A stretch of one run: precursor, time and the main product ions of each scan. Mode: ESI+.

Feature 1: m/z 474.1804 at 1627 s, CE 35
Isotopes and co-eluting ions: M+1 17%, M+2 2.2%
{"ions": [[231.0046,80],[231.9952,72],[247.8424,19],[249.1050,83],[249.9165,24],[342.2024,19],[357.0085,17],[358.1315,42],[374.8808,104],[376.0005,218],[392.9367,209],[393.9912,525],[400.1258,14],[410.2332,35],[410.8978,577],[411.8752,999],[457.4662,39],[466.1326,20]]}

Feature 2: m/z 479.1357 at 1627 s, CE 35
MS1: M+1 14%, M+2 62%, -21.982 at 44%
{"ions": [[231.2183,14],[393.3142,89],[417.2030,26],[433.1860,10],[435.2168,999],[460.2227,21]]}

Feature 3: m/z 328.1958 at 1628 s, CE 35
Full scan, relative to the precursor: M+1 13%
{"ions": [[102.9111,75],[120.9897,999],[166.0134,93],[197.0012,36],[199.0486,28],[216.1372,32],[229.1840,151],[231.1358,85],[234.0990,43],[245.2134,28],[251.7301,50],[267.8493,86],[282.0437,70],[282.9032,30],[292.3304,73],[299.8657,34],[310.0499,301],[310.9154,243]]}

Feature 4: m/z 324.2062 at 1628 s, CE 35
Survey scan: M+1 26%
{"ions": [[212.1862,30],[268.1426,999]]}

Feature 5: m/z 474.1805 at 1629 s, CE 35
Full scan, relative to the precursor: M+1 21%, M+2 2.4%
{"ions": [[212.8777,19],[230.9421,91],[232.0138,18],[248.9777,83],[250.0522,40],[374.8480,150],[375.9922,113],[387.1805,12],[392.3526,56],[392.9786,415],[394.0369,353],[400.2221,12],[409.4918,35],[410.2818,92],[410.8877,999],[411.8806,770],[456.3803,24],[457.2355,57]]}

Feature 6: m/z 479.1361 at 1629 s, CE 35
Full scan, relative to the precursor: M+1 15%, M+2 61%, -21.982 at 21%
{"ions": [[231.1248,14],[393.2257,84],[417.3346,19],[433.1457,10],[435.2279,999],[460.3484,13]]}

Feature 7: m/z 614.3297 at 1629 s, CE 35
{"ions": [[237.0550,221],[288.1027,216],[302.8593,347],[323.3375,396],[356.3799,454],[391.2083,415],[422.2110,364],[452.4625,335],[472.9012,352],[482.3765,776],[485.3036,421],[507.4038,729],[538.0557,250],[552.0174,239],[564.8082,333],[570.4809,215],[577.4821,593],[596.4446,999]]}

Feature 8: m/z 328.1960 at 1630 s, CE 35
{"ions": [[121.0032,999],[155.0544,66],[174.9571,80],[215.9498,121],[229.0902,146],[234.1191,104],[235.2336,64],[238.2028,90],[250.9847,70],[282.1757,265],[282.8971,185],[286.7992,178],[292.1230,154],[293.0092,63],[305.1244,108],[310.2088,425],[319.0120,171],[319.8598,61]]}

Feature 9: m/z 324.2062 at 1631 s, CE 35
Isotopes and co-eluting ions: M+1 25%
{"ions": [[212.0549,30],[268.1451,999]]}

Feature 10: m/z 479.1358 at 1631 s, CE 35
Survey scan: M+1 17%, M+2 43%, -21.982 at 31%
{"ions": [[231.1310,20],[393.2780,76],[417.2387,18],[433.3383,11],[435.2554,999]]}

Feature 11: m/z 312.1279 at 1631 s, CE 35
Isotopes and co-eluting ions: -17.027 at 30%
{"ions": [[231.0710,48],[248.9150,999],[266.1313,18],[271.0175,20],[294.2555,74],[294.9160,160]]}

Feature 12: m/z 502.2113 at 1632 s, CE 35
{"ions": [[213.0585,290],[230.9145,999],[248.9103,606],[337.0729,248],[339.1857,350],[370.2501,336],[373.3631,207],[375.0775,483],[387.2307,430],[393.0871,947],[398.1851,180],[410.7455,468],[411.7445,268],[422.4023,281],[424.9989,231],[436.1998,180],[464.2831,218],[484.2725,997]]}

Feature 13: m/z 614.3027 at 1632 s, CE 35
{"ions": [[303.0894,281],[320.3704,364],[366.9730,341],[399.3054,502],[466.3017,505],[468.2786,195],[482.0406,808],[499.2717,318],[502.5518,254],[506.7500,358],[507.6897,487],[525.0557,206],[533.2026,516],[539.0492,352],[550.2910,373],[569.7526,515],[595.6176,393],[596.3442,999]]}

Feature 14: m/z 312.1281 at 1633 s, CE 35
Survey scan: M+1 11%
{"ions": [[144.9830,13],[231.0881,30],[248.8779,999],[265.9865,21],[293.2140,10],[294.2424,79],[294.9107,154]]}

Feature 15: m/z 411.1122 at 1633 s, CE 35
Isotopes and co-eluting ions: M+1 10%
{"ions": [[213.1916,461],[229.2615,99],[232.1970,335],[233.0978,253],[248.9760,209],[249.9387,180],[265.2090,613],[271.1599,145],[283.2184,211],[310.1861,119],[319.2193,157],[351.2709,184],[393.3840,359],[394.1347,999],[395.4445,97],[402.3740,120],[403.2318,122],[405.3168,106]]}

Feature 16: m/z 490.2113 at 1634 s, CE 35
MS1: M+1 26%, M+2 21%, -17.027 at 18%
{"ions": [[178.9675,107],[229.0110,151],[244.0856,77],[265.0868,972],[295.1337,325],[308.3188,114],[340.7814,117],[341.6502,95],[343.2899,235],[358.0565,274],[361.1670,209],[393.4826,82],[401.3497,85],[424.9736,121],[426.0647,167],[426.9283,339],[472.0141,999],[472.9456,170]]}

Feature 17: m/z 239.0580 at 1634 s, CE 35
{"ions": [[82.9050,20],[101.0327,50],[132.9907,55],[192.9301,12],[221.0129,999]]}

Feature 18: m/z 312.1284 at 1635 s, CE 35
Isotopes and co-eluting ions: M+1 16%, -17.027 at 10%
{"ions": [[231.0875,36],[248.8866,999],[266.0757,24],[294.2426,86],[294.8693,140]]}

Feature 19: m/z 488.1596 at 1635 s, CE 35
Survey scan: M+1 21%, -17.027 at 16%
{"ions": [[213.0093,33],[231.1466,342],[248.8633,214],[276.8983,474],[285.2169,35],[303.1346,77],[312.1089,31],[321.0537,40],[341.0798,250],[359.2423,41],[389.0192,323],[406.9324,783],[413.1148,34],[424.7568,999],[442.1552,33],[452.7072,49],[470.2269,47],[474.2210,30]]}

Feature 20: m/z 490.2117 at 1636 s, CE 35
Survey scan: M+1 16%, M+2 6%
{"ions": [[208.9527,95],[228.9908,112],[262.1868,94],[265.0290,999],[276.9512,191],[279.1496,139],[294.8734,223],[308.1588,166],[325.2458,117],[341.0106,128],[343.1272,246],[361.1271,249],[409.1341,194],[415.2971,103],[425.1884,128],[426.2697,332],[472.1703,696],[481.3050,117]]}

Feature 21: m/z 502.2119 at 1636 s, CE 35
{"ions": [[166.1470,294],[213.1523,257],[230.9010,515],[249.0714,276],[271.1326,171],[337.1431,467],[373.1498,249],[393.1569,999],[395.2715,248],[400.4192,193],[410.7672,404],[438.0001,178],[458.1314,214],[466.5494,329],[483.4579,224],[484.2543,847],[485.2650,266],[493.0110,248]]}

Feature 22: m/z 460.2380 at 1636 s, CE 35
{"ions": [[147.0014,53],[166.0802,999],[212.0029,74],[231.2550,42],[252.8458,62],[263.1248,58],[295.0499,55],[298.0042,41],[323.3521,48],[385.7567,96],[394.0793,66],[396.7967,47],[406.6784,42],[407.3904,68],[416.3261,155],[424.3160,45],[442.3139,130],[443.1003,76]]}

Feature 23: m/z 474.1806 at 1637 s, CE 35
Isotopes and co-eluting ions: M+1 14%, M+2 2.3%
{"ions": [[212.9696,18],[231.0083,81],[248.7989,72],[357.1559,18],[374.8814,155],[392.3254,52],[393.0475,425],[410.8082,999],[456.2784,17]]}

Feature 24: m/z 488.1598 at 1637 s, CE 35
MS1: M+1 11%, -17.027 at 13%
{"ions": [[230.9363,551],[249.1087,176],[259.0242,41],[276.9765,750],[285.0555,35],[302.8181,136],[312.1344,67],[320.9812,51],[341.1356,148],[388.4480,96],[389.1224,434],[406.3068,191],[407.0021,912],[424.2451,187],[424.9555,999],[442.1203,37],[452.7874,53],[470.3145,72]]}

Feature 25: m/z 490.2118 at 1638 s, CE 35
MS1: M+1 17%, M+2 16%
{"ions": [[179.0981,209],[231.0248,131],[259.0562,128],[265.0200,839],[277.0554,351],[294.8097,200],[308.2392,322],[323.0388,130],[325.3632,185],[340.3686,143],[343.1897,146],[361.2394,177],[409.1396,214],[425.0795,177],[426.0846,226],[426.8243,423],[471.7304,129],[472.3772,999]]}

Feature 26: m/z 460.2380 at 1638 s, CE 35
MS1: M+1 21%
{"ions": [[149.0593,30],[166.1103,999],[212.0701,89],[241.1291,24],[253.2985,39],[254.1192,25],[328.2971,47],[330.9166,49],[363.1987,25],[379.0898,35],[407.1765,27],[415.1671,57],[416.5029,38],[424.9577,26],[428.2353,25],[442.3137,89],[443.3061,38],[451.7383,89]]}

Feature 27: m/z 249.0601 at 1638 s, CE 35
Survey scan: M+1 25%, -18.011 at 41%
{"ions": [[101.0342,63],[104.8882,28],[114.9519,355],[117.0472,145],[119.0143,37],[126.9253,219],[135.1552,33],[144.9269,319],[173.0294,835],[174.9366,48],[177.1038,90],[193.1828,71],[203.0127,37],[205.0085,81],[212.9911,30],[217.0778,35],[221.0288,62],[230.9432,999]]}

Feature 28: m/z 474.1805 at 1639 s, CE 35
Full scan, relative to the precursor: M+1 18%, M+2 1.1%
{"ions": [[212.9845,18],[231.0410,101],[248.9266,80],[357.1720,30],[374.8255,178],[392.9265,553],[410.2740,195],[410.9015,999],[456.2328,19]]}

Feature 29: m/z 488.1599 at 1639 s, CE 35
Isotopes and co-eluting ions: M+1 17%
{"ions": [[213.0094,40],[231.1021,446],[248.1979,48],[249.0085,211],[258.9830,50],[260.8792,76],[276.8951,602],[302.8359,143],[312.1055,34],[321.0206,59],[341.1543,71],[389.1277,327],[406.2402,120],[406.9677,715],[424.2779,209],[424.9086,999],[442.0889,36],[452.8598,52]]}

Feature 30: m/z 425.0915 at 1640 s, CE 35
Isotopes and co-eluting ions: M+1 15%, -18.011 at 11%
{"ions": [[213.0660,999],[225.9310,19],[231.0544,59],[263.2848,30],[278.1515,27],[292.2520,30],[294.8187,18],[302.8951,18],[310.2678,287],[314.1403,15],[323.7969,21],[349.2015,85],[350.2502,83],[379.2107,214],[380.0008,19],[389.0113,87],[407.2578,286],[408.2551,32]]}

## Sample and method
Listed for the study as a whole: Petroselinum crispum, blank sample
Acquired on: LTQ-FT (Thermo Fisher Scientific)
Run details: cultivar: Paramount; tissue: root; treatment: cultivation shelf grown
Project: LC-MS analysis of parsley
Accession: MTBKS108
